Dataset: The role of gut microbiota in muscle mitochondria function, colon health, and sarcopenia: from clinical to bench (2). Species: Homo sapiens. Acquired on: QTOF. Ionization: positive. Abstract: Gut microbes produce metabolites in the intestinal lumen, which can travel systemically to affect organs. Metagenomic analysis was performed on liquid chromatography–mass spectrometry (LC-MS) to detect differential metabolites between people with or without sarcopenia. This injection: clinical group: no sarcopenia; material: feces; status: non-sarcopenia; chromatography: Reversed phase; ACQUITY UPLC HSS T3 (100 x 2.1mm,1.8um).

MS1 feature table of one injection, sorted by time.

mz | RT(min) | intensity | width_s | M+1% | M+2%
333.203 | 9.94 | 3.1e2 | 9 | - | -
570.914 | 9.94 | 2.5e2 | 5 | - | -
732.544 | 9.96 | 3.3e2 | 4 | - | -
337.235 | 9.96 | 3.0e2 | 5 | - | -
553.280 | 9.98 | 1.0e3 | 3 | 42 | -
688.519 | 9.98 | 5.7e2 | 7 | - | -
524.370 | 9.99 | 5.1e2 | 6 | - | -
644.493 | 10.02 | 8.3e2 | 7 | - | -
605.421 | 10.05 | 3.6e2 | 4 | - | -
299.258 | 10.09 | 8.8e2 | 4 | - | -
281.247 | 10.09 | 9.1e2 | 4 | - | -
561.397 | 10.09 | 6.0e2 | 6 | - | -
485.323 | 10.11 | 4.1e2 | 6 | - | -
517.370 | 10.12 | 6.5e2 | 7 | - | -
445.331 | 10.13 | 4.0e2 | 7 | - | -
305.245 | 10.14 | 5.5e2 | 30 | - | -
333.203 | 10.14 | 2.3e2 | 3 | - | -
473.345 | 10.16 | 1.0e3 | 7 | - | -
363.310 | 10.16 | 2.9e2 | 5 | - | -
101.071 | 10.16 | 2.4e2 | 4 | - | -
151.096 | 10.17 | 3.1e2 | 6 | - | -
385.292 | 10.18 | 8.6e2 | 7 | - | -
385.346 | 10.18 | 5.8e2 | 18 | - | -
239.148 | 10.18 | 4.9e2 | 6 | - | -
89.060 | 10.18 | 3.1e2 | 9 | - | -
229.140 | 10.19 | 3.3e2 | 5 | - | -
408.375 | 10.19 | 3.1e2 | 3 | - | -
441.372 | 10.19 | 1.1e3 | 4 | 38 | -
380.337 | 10.19 | 9.1e2 | 7 | 31 | -
570.915 | 10.20 | 2.5e2 | 3 | - | -
501.355 | 10.21 | 7.3e2 | 4 | - | -
341.266 | 10.21 | 3.9e2 | 6 | - | -
181.123 | 10.23 | 2.9e2 | 3 | - | -
207.159 | 10.25 | 3.0e2 | 13 | - | -
574.318 | 10.26 | 6.7e2 | 4 | - | -
579.274 | 10.26 | 3.2e2 | 2 | - | -
229.141 | 10.27 | 2.9e2 | 6 | - | -
445.367 | 10.27 | 2.8e2 | 3 | - | -
501.391 | 10.29 | 4.2e2 | 2 | - | -
94.041 | 10.33 | 3.7e2 | 11 | - | -
279.232 | 10.34 | 3.6e2 | 18 | - | -
336.325 | 10.34 | 7.1e2 | 4 | - | -
376.318 | 10.34 | 3.0e2 | 3 | - | -
441.297 | 10.35 | 1.0e3 | 4 | - | -
445.367 | 10.35 | 3.7e2 | 3 | - | -
436.341 | 10.35 | 3.2e2 | 2 | - | -
377.266 | 10.39 | 4.4e2 | 2 | - | -
538.386 | 10.40 | 5.6e2 | 9 | - | -
600.416 | 10.45 | 5.8e2 | 12 | - | -
616.410 | 10.46 | 4.3e2 | 3 | - | -
617.416 | 10.46 | 3.8e2 | 2 | - | -
223.206 | 10.47 | 4.4e2 | 3 | - | -
181.123 | 10.47 | 3.0e2 | 2 | - | -
207.159 | 10.48 | 3.2e2 | 7 | - | -
229.141 | 10.49 | 3.2e2 | 8 | - | -
333.204 | 10.49 | 2.9e2 | 3 | - | -
746.560 | 10.50 | 4.6e2 | 7 | - | -
319.224 | 10.51 | 3.2e2 | 3 | - | -
356.316 | 10.54 | 4.8e2 | 2 | - | -
702.534 | 10.56 | 9.6e2 | 10 | 32 | -
377.266 | 10.56 | 5.2e2 | 3 | - | -
427.303 | 10.56 | 4.6e2 | 2 | - | -
663.459 | 10.57 | 4.0e2 | 10 | - | -
607.251 | 10.58 | 7.9e2 | 3 | - | -
418.286 | 10.60 | 4.3e2 | 2 | - | -
352.321 | 10.62 | 7.5e2 | 5 | - | -
374.303 | 10.62 | 6.4e2 | 5 | - | -
617.417 | 10.63 | 3.9e2 | 5 | - | -
607.289 | 10.64 | 4.3e2 | 7 | - | -
571.460 | 10.65 | 9.8e2 | 9 | - | -
532.389 | 10.65 | 4.2e2 | 6 | - | -
575.412 | 10.66 | 8.1e2 | 9 | - | -
600.415 | 10.68 | 2.5e2 | 2 | - | -
616.411 | 10.68 | 3.3e2 | 4 | - | -
602.431 | 10.69 | 3.8e2 | 4 | - | -
151.096 | 10.71 | 5.5e2 | 9 | - | -
660.292 | 10.72 | 7.9e2 | 14 | 36 | -
540.393 | 10.72 | 3.4e2 | 9 | - | -
444.337 | 10.73 | 7.5e2 | 10 | - | -
195.122 | 10.73 | 6.1e2 | 10 | - | -
488.363 | 10.73 | 5.0e2 | 9 | - | -
89.060 | 10.73 | 4.6e2 | 29 | - | -
283.174 | 10.73 | 4.1e2 | 11 | - | -
239.149 | 10.73 | 5.4e2 | 14 | - | -
363.290 | 10.76 | 3.0e2 | 9 | - | -
349.273 | 10.78 | 1.0e3 | 4 | - | -
350.326 | 10.78 | 7.8e2 | 9 | - | -
377.326 | 10.78 | 6.9e2 | 9 | - | -
355.281 | 10.78 | 5.9e2 | 11 | - | -
616.409 | 10.78 | 4.7e2 | 10 | - | -
382.331 | 10.82 | 3.1e2 | 2 | - | -
163.133 | 10.82 | 3.0e2 | 3 | - | -
130.159 | 10.83 | 5.2e2 | 109 | - | -
445.366 | 10.83 | 2.8e2 | 2 | - | -
550.256 | 10.84 | 6.3e2 | 3 | - | -
615.403 | 10.88 | 4.4e2 | 2 | - | -
617.416 | 10.88 | 3.9e2 | 2 | - | -
435.289 | 10.89 | 9.9e2 | 4 | - | -
181.122 | 10.89 | 5.7e2 | 3 | - | -
618.426 | 10.92 | 5.0e2 | 7 | - | -
619.434 | 10.92 | 3.4e2 | 4 | - | -
548.299 | 10.94 | 6.6e2 | 3 | - | -
158.964 | 10.94 | 2.9e2 | 7 | - | -
457.350 | 10.98 | 4.1e2 | 3 | - | -
637.304 | 10.99 | 1.0e3 | 2 | - | -
659.287 | 10.99 | 9.9e2 | 2 | - | -
445.367 | 10.99 | 3.2e2 | 6 | - | -
353.266 | 11.03 | 8.5e2 | 3 | - | -
428.315 | 11.03 | 4.7e2 | 4 | - | -
549.247 | 11.04 | 1.1e3 | 3 | - | -
599.407 | 11.04 | 9.3e2 | 5 | - | -
435.289 | 11.04 | 7.0e2 | 4 | - | -
615.403 | 11.05 | 3.1e2 | 2 | - | -
618.426 | 11.05 | 3.0e2 | 2 | - | -
616.410 | 11.06 | 4.5e2 | 7 | 61 | -
394.332 | 11.07 | 7.9e2 | 3 | - | -
512.414 | 11.08 | 4.3e2 | 38 | - | -
598.401 | 11.08 | 3.9e2 | 5 | - | -
529.888 | 11.08 | 3.0e2 | 9 | - | -
584.422 | 11.09 | 4.2e2 | 3 | - | -
279.232 | 11.09 | 2.9e2 | 5 | - | -
424.364 | 11.11 | 3.5e2 | 5 | - | -
158.964 | 11.11 | 3.4e2 | 10 | - | -
295.227 | 11.11 | 2.7e2 | 4 | - | -
369.297 | 11.13 | 5.4e2 | 14 | - | -
672.524 | 11.14 | 6.7e2 | 9 | 64 | -
349.273 | 11.14 | 4.4e2 | 4 | - | -
429.331 | 11.15 | 4.1e2 | 18 | - | -
435.289 | 11.15 | 4.0e2 | 3 | - | -
427.356 | 11.15 | 4.0e2 | 7 | - | -
445.367 | 11.16 | 4.5e2 | 19 | - | -
297.278 | 11.21 | 7.0e2 | 3 | - | -
158.964 | 11.22 | 3.6e2 | 3 | - | -
608.285 | 11.22 | 6.2e2 | 3 | - | -
354.337 | 11.22 | 5.7e2 | 3 | - | -
552.271 | 11.22 | 5.2e2 | 2 | - | -
195.122 | 11.22 | 4.6e2 | 17 | - | -
239.148 | 11.22 | 4.2e2 | 12 | - | -
589.428 | 11.22 | 3.6e2 | 8 | - | -
553.278 | 11.23 | 5.1e2 | 2 | - | -
364.341 | 11.23 | 4.5e2 | 11 | - | -
87.044 | 11.25 | 7.2e2 | 21 | - | -
130.159 | 11.25 | 4.5e2 | 6 | - | -
545.401 | 11.26 | 4.5e2 | 11 | - | -
458.353 | 11.26 | 3.9e2 | 8 | - | -
409.372 | 11.26 | 3.4e2 | 9 | - | -
435.289 | 11.27 | 3.6e2 | 4 | - | -
501.376 | 11.27 | 9.0e2 | 11 | - | -
413.324 | 11.28 | 9.4e2 | 12 | - | -
89.060 | 11.28 | 3.1e2 | 3 | - | -
453.397 | 11.30 | 5.9e2 | 10 | - | -
151.096 | 11.31 | 4.1e2 | 13 | - | -
391.341 | 11.31 | 3.5e2 | 10 | - | -
469.328 | 11.32 | 8.7e2 | 8 | - | -
429.333 | 11.34 | 3.3e2 | 5 | - | -
470.333 | 11.35 | 2.5e2 | 4 | - | -
565.279 | 11.37 | 3.9e2 | 2 | - | -
357.278 | 11.37 | 3.6e2 | 2 | - | -
226.180 | 11.40 | 4.6e2 | 3 | - | -
591.259 | 11.42 | 4.7e2 | 2 | - | -
94.041 | 11.45 | 4.2e2 | 82 | - | -
417.335 | 11.54 | 5.6e2 | 10 | - | -
165.091 | 11.54 | 4.8e2 | 3 | - | -
628.497 | 11.55 | 2.6e2 | 6 | - | -
455.331 | 11.56 | 6.2e2 | 4 | - | -
469.328 | 11.56 | 2.7e2 | 3 | - | -
228.196 | 11.57 | 4.8e2 | 3 | - | -
439.318 | 11.57 | 3.2e2 | 5 | - | -
664.456 | 11.57 | 2.5e2 | 3 | - | -
675.674 | 11.57 | 5.3e2 | 4 | - | -
226.180 | 11.57 | 4.5e2 | 3 | - | -
455.313 | 11.59 | 4.9e2 | 4 | - | -
415.321 | 11.59 | 3.4e2 | 4 | - | -
87.044 | 11.62 | 4.8e2 | 4 | - | -
185.115 | 11.62 | 9.9e2 | 5 | - | -
107.967 | 11.63 | 3.3e2 | 4 | - | -
445.367 | 11.67 | 8.7e2 | 4 | - | -
663.453 | 11.67 | 5.2e2 | 32 | - | -
396.347 | 11.68 | 3.4e2 | 3 | - | -
485.359 | 11.71 | 9.6e2 | 5 | 29 | -
685.433 | 11.71 | 4.1e2 | 10 | - | -
413.323 | 11.71 | 3.1e2 | 3 | - | -
399.308 | 11.71 | 3.5e2 | 8 | - | -
599.463 | 11.72 | 3.5e2 | 9 | - | -
600.467 | 11.74 | 3.3e2 | 7 | - | -
469.328 | 11.76 | 6.8e2 | 6 | - | -
429.335 | 11.76 | 5.4e2 | 3 | - | -
529.889 | 11.76 | 3.2e2 | 11 | - | -
394.352 | 11.76 | 2.5e2 | 2 | - | -
496.420 | 11.85 | 2.7e2 | 10 | - | -
438.378 | 11.86 | 3.3e2 | 16 | - | -
540.445 | 11.87 | 2.6e2 | 11 | - | -
87.044 | 11.88 | 3.5e2 | 11 | - | -
399.307 | 11.92 | 2.4e2 | 4 | - | -
94.041 | 11.96 | 3.6e2 | 19 | - | -
158.964 | 11.97 | 3.6e2 | 19 | - | -
429.332 | 11.98 | 3.6e2 | 7 | - | -
614.482 | 12.00 | 2.8e2 | 7 | - | -
695.520 | 12.01 | 2.8e2 | 5 | - | -
101.071 | 12.03 | 4.4e2 | 3 | - | -
469.328 | 12.05 | 4.6e2 | 14 | - | -
570.915 | 12.06 | 7.7e2 | 4 | - | -
130.159 | 12.06 | 5.3e2 | 16 | - | -
381.297 | 12.07 | 8.1e2 | 2 | - | -
229.141 | 12.07 | 3.9e2 | 10 | - | -
184.889 | 12.08 | 8.3e2 | 2 | - | -
244.955 | 12.08 | 6.5e2 | 2 | - | -
278.954 | 12.12 | 8.5e2 | 2 | - | -
282.013 | 12.14 | 1.0e3 | 2 | - | -
480.979 | 12.14 | 9.8e2 | 2 | - | -
82.998 | 12.14 | 8.2e2 | 2 | - | -
578.958 | 12.14 | 7.6e2 | 9 | - | -
354.941 | 12.14 | 6.9e2 | 10 | - | -
436.945 | 12.14 | 5.3e2 | 2 | - | -
141.040 | 12.14 | 5.1e2 | 2 | - | -
556.964 | 12.15 | 1.0e3 | 2 | - | -
457.283 | 12.15 | 8.1e2 | 5 | - | -
342.960 | 12.15 | 3.7e2 | 8 | - | -
654.944 | 12.16 | 1.1e3 | 4 | - | -
418.946 | 12.16 | 8.4e2 | 3 | - | -
888.918 | 12.16 | 3.6e2 | 2 | - | -
455.979 | 12.16 | 2.5e2 | 2 | - | -
200.023 | 12.16 | 3.3e2 | 6 | - | -
590.914 | 12.17 | 7.6e2 | 3 | - | -
315.964 | 12.17 | 6.2e2 | 6 | - | -
175.028 | 12.17 | 5.8e2 | 9 | - | -
434.922 | 12.17 | 4.8e2 | 5 | - | -
532.926 | 12.17 | 4.4e2 | 5 | - | -
345.054 | 12.17 | 3.9e2 | 3 | - | -
576.933 | 12.17 | 3.8e2 | 2 | - | -
199.001 | 12.18 | 8.0e2 | 8 | - | -
187.065 | 12.18 | 6.7e2 | 12 | - | -
512.930 | 12.18 | 4.0e2 | 5 | - | -
592.910 | 12.18 | 3.0e2 | 2 | - | -
181.029 | 12.18 | 2.7e2 | 3 | - | -
356.940 | 12.20 | 6.6e2 | 8 | - | -
102.969 | 12.21 | 5.0e2 | 15 | - | -
374.938 | 12.22 | 5.5e2 | 12 | - | -
100.957 | 12.23 | 4.0e2 | 8 | - | -
456.940 | 12.23 | 3.3e2 | 8 | - | -
216.950 | 12.24 | 2.9e2 | 4 | - | -
436.944 | 12.25 | 3.6e2 | 9 | - | -
381.297 | 12.25 | 5.1e2 | 12 | - | -
502.973 | 12.28 | 3.2e2 | 5 | - | -
344.984 | 12.32 | 6.1e2 | 9 | - | -
186.118 | 12.36 | 2.8e2 | 6 | - | -
74.932 | 12.40 | 6.3e2 | 3 | - | -
115.958 | 12.40 | 4.7e2 | 2 | - | -
80.948 | 12.40 | 3.8e2 | 9 | - | -
205.143 | 12.41 | 4.1e2 | 16 | - | -
87.044 | 12.42 | 8.9e2 | 16 | - | -
130.159 | 12.43 | 3.7e2 | 17 | - | -
89.060 | 12.45 | 4.3e2 | 13 | - | -
262.981 | 12.48 | 4.1e2 | 4 | - | -
104.993 | 12.50 | 7.8e2 | 13 | - | -
338.967 | 12.50 | 4.3e2 | 7 | - | -
102.969 | 12.50 | 3.1e2 | 5 | - | -
240.986 | 12.50 | 2.7e2 | 3 | - | -
259.939 | 12.50 | 2.7e2 | 3 | - | -
86.061 | 12.50 | 2.7e2 | 5 | - | -
107.070 | 12.52 | 5.5e2 | 21 | - | -
74.932 | 12.57 | 4.1e2 | 10 | - | -
107.967 | 12.60 | 4.5e2 | 17 | - | -
124.024 | 12.64 | 1.1e3 | 16 | - | -
102.969 | 12.64 | 3.0e2 | 4 | - | -
159.991 | 12.65 | 3.9e2 | 16 | - | -
98.962 | 12.65 | 3.3e2 | 9 | - | -
82.998 | 12.65 | 3.3e2 | 7 | - | -
130.159 | 12.67 | 2.8e2 | 3 | - | -
74.061 | 12.75 | 2.9e2 | 5 | - | -
194.963 | 12.76 | 4.0e2 | 22 | - | -
74.932 | 12.80 | 2.6e2 | 5 | - | -
218.974 | 12.81 | 4.2e2 | 15 | - | -
87.044 | 12.82 | 2.8e2 | 3 | - | -
142.938 | 12.83 | 4.6e2 | 34 | - | -
130.966 | 12.88 | 2.6e2 | 18 | - | -
116.438 | 12.95 | 4.8e2 | 34 | - | -
108.452 | 12.95 | 3.3e2 | 6 | - | -
144.982 | 12.96 | 8.1e2 | 31 | - | -
87.938 | 13.02 | 5.2e2 | 47 | - | -
81.938 | 13.02 | 3.1e2 | 9 | - | -
189.992 | 13.03 | 3.3e2 | 6 | - | -
90.936 | 13.04 | 3.3e2 | 12 | - | -
87.925 | 13.08 | 2.5e2 | 5 | - | -
74.932 | 13.09 | 3.5e2 | 15 | - | -
234.890 | 13.13 | 3.5e2 | 34 | - | -
141.005 | 13.15 | 3.1e2 | 5 | - | -
61.527 | 13.15 | 2.7e2 | 9 | - | -
56.966 | 13.16 | 2.7e2 | 10 | - | -
85.943 | 13.17 | 2.7e2 | 5 | - | -
126.999 | 13.18 | 2.8e2 | 7 | - | -
71.953 | 13.19 | 4.9e2 | 11 | - | -
98.962 | 13.26 | 1.1e3 | 29 | - | -
87.925 | 13.26 | 2.5e2 | 9 | - | -
131.974 | 13.29 | 3.1e2 | 7 | - | -
81.938 | 13.29 | 3.0e2 | 18 | - | -
194.962 | 13.29 | 2.9e2 | 3 | - | -
218.925 | 13.31 | 4.6e2 | 49 | - | -
158.018 | 13.34 | 2.6e2 | 4 | - | -
130.966 | 13.35 | 3.7e2 | 17 | - | -
131.974 | 13.35 | 2.9e2 | 3 | - | -
140.951 | 13.38 | 4.5e2 | 44 | - | -
170.982 | 13.41 | 3.2e2 | 3 | - | -
259.939 | 13.42 | 2.6e2 | 7 | - | -
61.527 | 13.43 | 4.0e2 | 19 | - | -
126.999 | 13.45 | 3.8e2 | 16 | - | -
137.987 | 13.47 | 2.6e2 | 2 | - | -
67.936 | 13.48 | 2.8e2 | 8 | - | -
116.437 | 13.49 | 3.4e2 | 5 | - | -
98.962 | 13.51 | 1.0e3 | 7 | - | -
99.924 | 13.51 | 3.2e2 | 5 | - | -
81.938 | 13.52 | 2.7e2 | 4 | - | -
371.941 | 13.53 | 3.3e2 | 4 | - | -
80.948 | 13.58 | 2.9e2 | 4 | - | -
100.957 | 13.61 | 3.9e2 | 52 | - | -
91.015 | 13.62 | 4.1e2 | 6 | - | -
160.949 | 13.63 | 2.2e2 | 3 | - | -
55.935 | 13.63 | 4.2e2 | 27 | - | -
116.927 | 13.63 | 2.9e2 | 12 | - | -
100.974 | 13.65 | 3.3e2 | 5 | - | -
130.966 | 13.66 | 4.1e2 | 18 | - | -
137.987 | 13.68 | 3.3e2 | 12 | - | -
148.976 | 13.68 | 2.6e2 | 7 | - | -
101.008 | 13.72 | 3.6e2 | 9 | - | -
74.061 | 13.76 | 2.9e2 | 4 | - | -
100.974 | 13.76 | 2.9e2 | 4 | - | -
81.070 | 13.78 | 2.6e2 | 7 | - | -
233.003 | 13.78 | 4.0e2 | 22 | - | -
74.932 | 13.79 | 3.9e2 | 42 | - | -
148.976 | 13.80 | 2.5e2 | 5 | - | -
81.938 | 13.83 | 3.3e2 | 5 | - | -
140.950 | 13.83 | 3.6e2 | 2 | - | -
159.033 | 13.84 | 3.8e2 | 34 | - | -
184.045 | 13.85 | 3.1e2 | 6 | - | -
127.074 | 13.86 | 2.3e2 | 3 | - | -
81.070 | 13.88 | 3.0e2 | 4 | - | -
80.948 | 13.91 | 3.9e2 | 3 | - | -
91.015 | 13.91 | 3.1e2 | 3 | - | -
116.928 | 13.92 | 3.4e2 | 14 | - | -
98.962 | 13.93 | 8.8e2 | 3 | - | -
234.890 | 13.93 | 2.7e2 | 7 | - | -
